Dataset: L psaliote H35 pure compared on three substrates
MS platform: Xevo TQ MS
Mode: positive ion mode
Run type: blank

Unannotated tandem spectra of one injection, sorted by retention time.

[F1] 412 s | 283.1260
m/z 169.1064 ... 790; 173.1628 ... 604; 177.1093 ... 348; 226.1371 ... 558; 241.9062 ... 325; 244.1895 ... 999; 258.2817 ... 346

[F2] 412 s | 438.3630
m/z 89.0617 ... 316; 133.0853 ... 347; 134.0871 ... 209; 135.0892 ... 69; 172.1121 ... 147; 175.1159 ... 69; 195.1266 ... 255; 228.1916 ... 72; 239.1511 ... 999; 315.8158 ... 118; 357.1494 ... 140; 359.1494 ... 65; 384.1156 ... 56; 384.9413 ... 62; 397.4218 ... 98; 398.2374 ... 140; 399.2559 ... 98; 400.9840 ... 696

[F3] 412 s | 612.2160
m/z 73.0475 ... 157; 221.0836 ... 376; 222.0858 ... 204; 223.0833 ... 162; 266.9991 ... 302; 267.9994 ... 213; 268.9956 ... 155; 281.0505 ... 272; 282.0528 ... 228; 283.0482 ... 170; 355.0691 ... 756; 356.0704 ... 999; 357.0674 ... 910; 358.0659 ... 166; 359.0681 ... 71; 401.9866 ... 87; 402.9742 ... 77; 415.0346 ... 75

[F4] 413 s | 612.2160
m/z 147.0677 ... 76; 221.0844 ... 390; 222.0868 ... 222; 223.0804 ... 80; 267.0003 ... 355; 267.9985 ... 194; 268.9952 ... 153; 281.0532 ... 287; 282.0492 ... 110; 283.0508 ... 190; 355.0701 ... 727; 356.0702 ... 999; 357.0682 ... 795; 358.0673 ... 193; 359.0634 ... 103; 400.9839 ... 86; 401.9853 ... 138; 416.0386 ... 76

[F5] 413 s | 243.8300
m/z 124.0920 ... 839; 187.2252 ... 250; 206.1928 ... 263; 225.1559 ... 393; 242.2761 ... 999

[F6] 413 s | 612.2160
m/z 73.0472 ... 108; 221.0842 ... 356; 222.0854 ... 233; 223.0821 ... 138; 266.9999 ... 294; 267.9998 ... 280; 268.9977 ... 254; 281.0503 ... 291; 282.0528 ... 197; 283.0477 ... 159; 327.9622 ... 64; 355.0700 ... 810; 356.0700 ... 904; 357.0671 ... 999; 358.0666 ... 210; 400.9849 ... 67; 401.9856 ... 81; 402.9824 ... 94

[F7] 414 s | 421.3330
m/z 124.0782 ... 308; 129.0543 ... 187; 133.0890 ... 221; 135.9706 ... 317; 152.9973 ... 317; 214.9734 ... 187; 230.8500 ... 224; 239.1494 ... 196; 269.1107 ... 224; 298.9546 ... 280; 301.1524 ... 383; 377.0806 ... 233; 382.1747 ... 999; 389.2075 ... 439; 402.9638 ... 218; 402.9859 ... 548; 403.9700 ... 245; 403.9841 ... 393

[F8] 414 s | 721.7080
m/z 109.1053 ... 221; 245.2692 ... 244; 380.3240 ... 999; 381.3146 ... 511; 382.3127 ... 186; 390.9249 ... 174; 396.8867 ... 209; 398.3198 ... 372; 437.3877 ... 291; 439.3932 ... 430; 609.3057 ... 256; 610.1900 ... 465; 613.3478 ... 627; 651.3641 ... 244; 661.4312 ... 360; 668.6740 ... 186; 716.8350 ... 697; 719.6021 ... 186

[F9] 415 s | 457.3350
m/z 93.0715 ... 222; 170.9897 ... 139; 195.9308 ... 147; 198.0600 ... 120; 285.0963 ... 999; 326.9805 ... 222; 327.9633 ... 120; 345.0664 ... 203; 355.9196 ... 148; 400.9741 ... 120; 411.1711 ... 796; 411.3174 ... 120; 415.2887 ... 139; 418.0258 ... 287; 419.1089 ... 222; 419.2262 ... 120; 419.2617 ... 231; 420.2878 ... 120

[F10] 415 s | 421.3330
m/z 83.0817 ... 999; 133.0902 ... 297; 151.0947 ... 243; 288.1498 ... 283; 322.8340 ... 202; 336.1889 ... 526; 341.2730 ... 283; 375.1173 ... 189; 380.3067 ... 216; 385.2746 ... 202; 401.9831 ... 189; 402.3412 ... 283; 402.9746 ... 526; 404.3346 ... 324; 404.9734 ... 189; 405.9667 ... 243; 406.1795 ... 648; 407.3247 ... 270

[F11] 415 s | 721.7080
m/z 227.0716 ... 288; 283.2619 ... 305; 336.3170 ... 220; 380.2835 ... 612; 380.3038 ... 889; 380.3203 ... 599; 381.3196 ... 508; 399.1008 ... 305; 438.3534 ... 542; 439.3889 ... 384; 439.4079 ... 208; 533.3015 ... 220; 543.7232 ... 999; 622.6227 ... 474; 645.1317 ... 237; 675.2150 ... 949; 687.4840 ... 508

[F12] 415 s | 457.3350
m/z 151.0393 ... 278; 206.7731 ... 531; 221.0973 ... 405; 236.1511 ... 197; 236.1654 ... 241; 261.1238 ... 187; 275.1042 ... 215; 285.1020 ... 380; 292.8548 ... 342; 295.0027 ... 202; 311.1173 ... 215; 315.1696 ... 278; 326.9614 ... 177; 329.9718 ... 266; 374.9764 ... 202; 391.9720 ... 215; 400.9975 ... 354; 411.1619 ... 999

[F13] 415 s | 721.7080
m/z 85.1020 ... 257; 282.2899 ... 409; 337.3239 ... 160; 372.1751 ... 498; 380.3107 ... 999; 415.2362 ... 160; 429.1299 ... 178; 439.4008 ... 169; 440.3351 ... 311; 440.3934 ... 204; 477.1360 ... 267; 478.1217 ... 231; 509.3394 ... 160; 544.3066 ... 196; 641.0297 ... 311; 683.4186 ... 231; 703.5032 ... 169; 708.1473 ... 178

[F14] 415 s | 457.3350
m/z 161.0430 ... 149; 214.1201 ... 269; 251.0427 ... 43; 261.2148 ... 116; 278.9421 ... 80; 285.0890 ... 119; 285.1082 ... 60; 323.0363 ... 49; 327.1996 ... 53; 336.7939 ... 63; 400.9846 ... 192; 401.9807 ... 60; 402.2268 ... 56; 402.9667 ... 106; 411.1700 ... 159; 411.3185 ... 76; 417.2151 ... 63; 457.3315 ... 999

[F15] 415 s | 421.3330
m/z 185.0370 ... 319; 207.0670 ... 278; 240.2359 ... 264; 253.0711 ... 999; 321.1313 ... 291; 341.2745 ... 416; 365.1848 ... 250; 367.1713 ... 569; 375.1085 ... 319; 379.2153 ... 375; 381.1264 ... 527; 383.1371 ... 291; 389.3177 ... 458; 395.4290 ... 721; 401.9782 ... 283; 401.9979 ... 443; 402.9672 ... 472; 402.9930 ... 513

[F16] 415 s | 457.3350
m/z 103.0407 ... 585; 195.9288 ... 169; 217.0386 ... 229; 252.1384 ... 231; 286.1026 ... 244; 327.9510 ... 182; 333.2179 ... 158; 376.8242 ... 195; 400.9843 ... 999; 411.1489 ... 365; 412.1684 ... 305; 415.2002 ... 597; 416.3636 ... 207; 419.3177 ... 268; 442.4270 ... 256

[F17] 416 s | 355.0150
m/z 89.0569 ... 128; 90.0156 ... 159; 97.1007 ... 176; 116.0531 ... 147; 164.1125 ... 116; 205.8419 ... 251; 233.8503 ... 128; 244.9068 ... 122; 266.9895 ... 999; 267.0102 ... 335; 267.9918 ... 293; 269.0018 ... 391; 285.0099 ... 263; 311.1081 ... 355; 313.1677 ... 122; 313.2514 ... 128; 315.2216 ... 312; 348.3922 ... 239

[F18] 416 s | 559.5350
m/z 133.0939 ... 145; 165.0914 ... 156; 344.8476 ... 123; 398.1501 ... 107; 400.9770 ... 156; 436.8207 ... 115; 445.3185 ... 188; 490.3734 ... 197; 505.2796 ... 999; 518.0678 ... 107; 519.3517 ... 270; 520.1386 ... 197; 522.5811 ... 281; 522.6039 ... 358; 541.1348 ... 598; 545.5023 ... 139

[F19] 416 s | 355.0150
m/z 131.1276 ... 185; 133.9301 ... 695; 133.9606 ... 759; 159.0009 ... 253; 193.9945 ... 278; 266.9907 ... 396; 267.0051 ... 984; 268.9925 ... 266; 273.1538 ... 240; 311.1195 ... 708; 313.2134 ... 190; 313.9267 ... 341; 337.2579 ... 999

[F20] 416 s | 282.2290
m/z 100.0740 ... 897; 111.0757 ... 209; 126.1075 ... 249; 133.0849 ... 206; 142.1304 ... 386; 163.1504 ... 177; 177.1690 ... 428; 181.1952 ... 271; 184.1586 ... 376; 191.1754 ... 240; 203.0550 ... 585; 223.2033 ... 438; 240.2683 ... 209; 244.0777 ... 658; 247.2446 ... 999; 248.2423 ... 470; 265.2473 ... 188; 266.2556 ... 303

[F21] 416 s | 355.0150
m/z 231.8616 ... 113; 243.9303 ... 113; 256.8761 ... 86; 266.9991 ... 999; 267.0213 ... 153; 267.9915 ... 80; 268.0097 ... 114; 285.0951 ... 129; 300.2430 ... 86; 312.1199 ... 218; 312.9146 ... 129; 312.9434 ... 145; 313.1292 ... 275; 314.0390 ... 81; 314.2623 ... 86; 341.0299 ... 102; 341.2815 ... 145; 342.9684 ... 167

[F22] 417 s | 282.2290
m/z 81.0671 ... 248; 82.0740 ... 414; 87.0769 ... 319; 96.0909 ... 236; 109.1058 ... 532; 111.1113 ... 638; 155.1402 ... 236; 156.1353 ... 201; 167.1440 ... 213; 177.1641 ... 402; 181.1627 ... 201; 193.0443 ... 343; 213.1248 ... 473; 220.1074 ... 319; 241.0285 ... 591; 247.2346 ... 721; 248.2518 ... 449; 282.2305 ... 999

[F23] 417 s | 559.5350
m/z 69.0704 ... 286; 95.0818 ... 357; 227.0510 ... 300; 263.2320 ... 200; 291.8167 ... 214; 302.0757 ... 286; 305.0098 ... 186; 311.0071 ... 400; 311.2269 ... 184; 348.7128 ... 186; 354.1118 ... 385; 354.1452 ... 400; 357.1264 ... 271; 389.7527 ... 999; 390.7612 ... 300; 522.5848 ... 243

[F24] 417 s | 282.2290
m/z 109.0968 ... 229; 111.0873 ... 296; 133.0898 ... 344; 138.1353 ... 315; 156.1428 ... 172; 172.8595 ... 286; 199.0827 ... 210; 201.0529 ... 123; 212.1987 ... 258; 239.9016 ... 122; 240.2328 ... 201; 265.2483 ... 999; 265.2713 ... 149; 266.0207 ... 315; 266.2528 ... 232; 266.2696 ... 89

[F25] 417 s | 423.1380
m/z 57.0710 ... 110; 116.0518 ... 450; 117.0616 ... 103; 117.9624 ... 51; 134.0925 ... 51; 140.1326 ... 53; 156.1337 ... 74; 172.1163 ... 548; 186.2106 ... 171; 190.0061 ... 59; 218.0676 ... 107; 227.0361 ... 54; 363.1811 ... 78; 383.2178 ... 999; 384.2171 ... 158; 384.9575 ... 76; 385.2123 ... 169; 408.2944 ... 63

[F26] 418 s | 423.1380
m/z 57.0724 ... 78; 116.0514 ... 563; 156.1453 ... 151; 172.1164 ... 490; 185.0735 ... 73; 236.0284 ... 209; 315.8075 ... 76; 327.1451 ... 91; 327.1905 ... 91; 345.1418 ... 91; 352.0965 ... 114; 365.1921 ... 114; 382.4084 ... 96; 383.1873 ... 73; 383.2177 ... 999; 384.2165 ... 449; 384.9488 ... 270; 404.0005 ... 103

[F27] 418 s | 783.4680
m/z 57.0685 ... 56; 156.1385 ... 157; 172.1142 ... 111; 217.1852 ... 63; 218.0536 ... 39; 220.0580 ... 38; 386.0343 ... 40; 423.1550 ... 999; 424.1554 ... 157; 425.1521 ... 405; 425.1666 ... 151; 457.1284 ... 56; 471.1053 ... 298; 501.1301 ... 42; 547.1779 ... 45; 695.1942 ... 42; 727.2578 ... 47; 770.1740 ... 126

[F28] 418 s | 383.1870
m/z 103.0423 ... 367; 111.0841 ... 514; 116.0545 ... 205; 152.1206 ... 191; 166.8795 ... 220; 204.1006 ... 500; 226.8783 ... 250; 227.8723 ... 250; 257.0926 ... 294; 265.1345 ... 309; 280.9185 ... 309; 300.8631 ... 999; 323.2464 ... 206; 325.9793 ... 235; 341.0122 ... 617; 342.0191 ... 646; 342.0918 ... 250; 347.1817 ... 220

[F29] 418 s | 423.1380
m/z 57.0714 ... 80; 99.9696 ... 199; 118.0483 ... 259; 156.1336 ... 73; 159.0123 ... 100; 172.1051 ... 91; 172.1192 ... 180; 175.0330 ... 100; 233.1252 ... 92; 237.2221 ... 135; 344.8054 ... 107; 347.2020 ... 76; 354.1138 ... 88; 383.2180 ... 999; 384.2181 ... 236; 385.1724 ... 182; 385.1935 ... 100; 405.9767 ... 72

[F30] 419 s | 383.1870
m/z 254.8788 ... 428; 256.8524 ... 999; 303.0840 ... 523; 326.9643 ... 380; 329.9659 ... 333; 341.0151 ... 833; 343.0137 ... 309; 357.2422 ... 476; 368.3421 ... 666
